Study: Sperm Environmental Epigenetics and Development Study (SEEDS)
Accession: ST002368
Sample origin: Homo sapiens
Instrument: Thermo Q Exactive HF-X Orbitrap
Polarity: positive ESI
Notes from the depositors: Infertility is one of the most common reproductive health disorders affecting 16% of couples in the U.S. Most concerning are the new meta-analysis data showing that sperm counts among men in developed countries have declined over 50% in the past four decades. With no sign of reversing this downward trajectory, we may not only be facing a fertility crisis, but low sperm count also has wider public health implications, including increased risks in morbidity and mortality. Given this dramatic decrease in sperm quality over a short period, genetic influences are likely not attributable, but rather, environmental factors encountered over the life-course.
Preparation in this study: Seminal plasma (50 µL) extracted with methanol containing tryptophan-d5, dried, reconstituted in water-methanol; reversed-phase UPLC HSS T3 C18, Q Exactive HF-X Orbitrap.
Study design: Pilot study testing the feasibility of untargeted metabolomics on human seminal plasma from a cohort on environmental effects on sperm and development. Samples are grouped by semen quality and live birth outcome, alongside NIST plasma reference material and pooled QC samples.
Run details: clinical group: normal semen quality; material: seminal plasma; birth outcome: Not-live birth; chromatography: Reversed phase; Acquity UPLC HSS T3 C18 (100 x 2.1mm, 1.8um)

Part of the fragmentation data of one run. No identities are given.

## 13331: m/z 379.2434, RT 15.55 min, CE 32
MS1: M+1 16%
tall [> 50 %] at m/z 335.2166, 365.2308.
medium [15–50 %] at m/z 58.0262, 80.9481, 137.0183, 155.0299, 307.1844, 333.1711, 345.2181, 367.1905.

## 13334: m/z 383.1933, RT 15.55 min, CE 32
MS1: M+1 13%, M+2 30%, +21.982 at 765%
tall [> 50 %] at m/z 80.9481.
medium [15–50 %] at m/z 383.1947.
short [≤ 15 %] at m/z 115.1322.

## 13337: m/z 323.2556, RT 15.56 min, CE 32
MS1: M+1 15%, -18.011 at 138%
tall [> 50 %] at m/z 208.8836, 308.9344.
medium [15–50 %] at m/z 72.9370, 84.9375, 190.8729, 191.8790, 206.8689, 218.8661, 224.8778, 290.9265.

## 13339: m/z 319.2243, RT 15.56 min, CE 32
tall [> 50 %] at m/z 202.8734, 218.8685, 220.8840, 319.2267.
medium [15–50 %] at m/z 201.8631, 203.8781, 219.8726, 234.8979, 304.9399.
short [≤ 15 %] at m/z 67.9352.

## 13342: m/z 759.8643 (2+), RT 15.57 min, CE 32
tall [> 50 %] at m/z 598.8912.
medium [15–50 %] at m/z 439.9151, 596.8969, 599.8922, 757.8657.
short [≤ 15 %] at m/z 405.8740, 435.9222, 453.9311, 597.9026, 920.8350.

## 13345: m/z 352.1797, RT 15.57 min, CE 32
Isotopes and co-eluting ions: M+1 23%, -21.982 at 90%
tall [> 50 %] at m/z 337.1563, 352.1785.
short [≤ 15 %] at m/z 202.8704, 203.8723, 219.8668, 221.8835, 261.1238, 275.1401, 305.9429, 323.9539.

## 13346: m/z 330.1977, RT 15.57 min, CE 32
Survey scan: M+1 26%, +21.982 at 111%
tall [> 50 %] at m/z 315.1743.
medium [15–50 %] at m/z 237.1275.
short [≤ 15 %] at m/z 80.9477, 88.0756, 98.9841, 106.0851, 119.0855, 206.0058, 237.0739, 330.1997.

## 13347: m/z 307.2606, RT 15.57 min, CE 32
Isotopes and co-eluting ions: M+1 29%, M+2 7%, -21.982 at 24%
tall [> 50 %] at m/z 202.8737, 204.8740, 218.8689, 220.8824, 221.8816, 222.8841.
medium [15–50 %] at m/z 80.9480, 205.8790, 278.8495, 279.8505.

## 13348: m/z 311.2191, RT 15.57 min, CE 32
tall [> 50 %] at m/z 311.2230.
short [≤ 15 %] at m/z 57.0702, 69.0697, 80.9477, 82.9448, 95.0855, 123.1173, 142.9377, 225.0436, 296.9147.

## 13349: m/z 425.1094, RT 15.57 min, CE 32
tall [> 50 %] at m/z 425.1077.
medium [15–50 %] at m/z 365.1942.
short [≤ 15 %] at m/z 80.9482, 281.1350, 302.7694.

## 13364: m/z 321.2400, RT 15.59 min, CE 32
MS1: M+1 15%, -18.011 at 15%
tall [> 50 %] at m/z 149.0231, 206.8887, 222.8830, 306.9410.
medium [15–50 %] at m/z 80.9480, 82.9464, 140.8953, 204.8743, 220.8689, 289.1789.

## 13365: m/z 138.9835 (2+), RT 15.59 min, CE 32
tall [> 50 %] at m/z 66.2722, 83.6825, 112.3418, 215.9936, 239.8491.

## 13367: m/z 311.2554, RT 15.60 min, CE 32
tall [> 50 %] at m/z 80.9480, 142.9394, 225.0450, 241.0346, 296.9123.
medium [15–50 %] at m/z 61.9265, 81.0702, 107.0530, 208.8811, 220.8825.

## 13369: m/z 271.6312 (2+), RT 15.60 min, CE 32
tall [> 50 %] at m/z 345.2106, 481.2013.
medium [15–50 %] at m/z 80.9472, 154.9421, 210.9704, 215.9566, 218.8894, 224.9536, 482.2016, 499.2162.

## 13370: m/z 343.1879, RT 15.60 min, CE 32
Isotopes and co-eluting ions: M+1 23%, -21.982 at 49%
tall [> 50 %] at m/z 139.0020, 157.0131, 240.2329.
medium [15–50 %] at m/z 80.9479, 97.1038, 189.0162, 294.9589.

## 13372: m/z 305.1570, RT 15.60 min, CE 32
tall [> 50 %] at m/z 305.1596.
medium [15–50 %] at m/z 202.8736, 218.8680, 220.8838, 290.9619.
short [≤ 15 %] at m/z 51.9402, 67.9352, 201.8650, 203.8793, 219.8749.

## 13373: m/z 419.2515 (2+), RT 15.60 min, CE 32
tall [> 50 %] at m/z 107.0493.
medium [15–50 %] at m/z 149.0598, 815.5167.
short [≤ 15 %] at m/z 71.0854, 80.9477, 85.1010, 121.0653, 149.0236, 167.0695, 816.5140.

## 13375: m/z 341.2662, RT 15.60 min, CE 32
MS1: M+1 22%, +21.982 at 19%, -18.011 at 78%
tall [> 50 %] at m/z 341.2666.
short [≤ 15 %] at m/z 56.0831, 57.0698, 80.9489, 90.0393, 109.1003, 198.0140, 324.9564.

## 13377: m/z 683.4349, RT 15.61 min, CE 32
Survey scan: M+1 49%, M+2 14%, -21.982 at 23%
tall [> 50 %] at m/z 683.4344.
short [≤ 15 %] at m/z 69.9042, 75.9324, 80.9480, 155.0700, 264.2687, 597.3226.

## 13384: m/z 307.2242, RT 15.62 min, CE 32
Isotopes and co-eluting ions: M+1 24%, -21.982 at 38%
tall [> 50 %] at m/z 307.2204.
short [≤ 15 %] at m/z 51.9398, 80.9470, 202.8696, 203.8668, 204.8697, 218.8659, 220.8852, 222.8784, 260.8355.

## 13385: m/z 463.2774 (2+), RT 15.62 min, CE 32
tall [> 50 %] at m/z 463.2833.
short [≤ 15 %] at m/z 77.2825, 80.9476, 115.8122, 297.0881, 302.3829, 303.8084, 453.8914, 903.5632, 904.5687.

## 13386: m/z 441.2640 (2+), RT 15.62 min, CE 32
tall [> 50 %] at m/z 441.2690.
short [≤ 15 %] at m/z 80.9473, 93.4511, 315.1576, 358.7272, 859.5401, 860.5286.

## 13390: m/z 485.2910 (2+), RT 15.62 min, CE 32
tall [> 50 %] at m/z 485.2904.
short [≤ 15 %] at m/z 80.9478, 89.0596, 121.3123, 133.0852, 193.2608, 313.9591, 861.4670, 947.5958, 948.5834.

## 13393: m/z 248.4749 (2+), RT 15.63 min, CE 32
tall [> 50 %] at m/z 80.9481, 99.0806, 159.0659, 188.9700, 202.8959, 202.9851, 220.9060, 227.4541.
medium [15–50 %] at m/z 189.0190, 216.0180.

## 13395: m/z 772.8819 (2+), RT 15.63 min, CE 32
tall [> 50 %] at m/z 439.9164, 596.8985, 598.8914.
medium [15–50 %] at m/z 584.9109, 599.8906, 612.9040, 755.8774, 757.8649, 758.8700, 914.8538.

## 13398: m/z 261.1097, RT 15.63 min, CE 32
tall [> 50 %] at m/z 135.0132, 220.8826, 247.0491.
medium [15–50 %] at m/z 84.9384, 116.9848, 135.1174, 153.0254, 214.9265, 217.0392, 218.8676.

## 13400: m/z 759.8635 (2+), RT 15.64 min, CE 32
tall [> 50 %] at m/z 598.8908.
medium [15–50 %] at m/z 439.9152, 596.8984, 599.8920, 757.8663.
short [≤ 15 %] at m/z 405.8727, 435.9207, 453.9279, 597.9018, 920.8368.

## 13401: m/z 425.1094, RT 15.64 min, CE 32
tall [> 50 %] at m/z 425.1080.
short [≤ 15 %] at m/z 80.9481, 281.1329, 365.1942, 410.0865.

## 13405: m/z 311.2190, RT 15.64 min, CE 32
tall [> 50 %] at m/z 57.0703, 71.0862, 86.0962, 104.1064, 196.9298, 225.0430, 252.9568, 256.0070.
medium [15–50 %] at m/z 83.0860, 95.0853.

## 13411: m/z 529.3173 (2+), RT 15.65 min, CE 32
tall [> 50 %] at m/z 529.3178.
short [≤ 15 %] at m/z 74.7956, 80.9475, 89.0617, 104.1073, 388.2982, 447.6216, 497.2410, 1035.6310, 1036.6967.
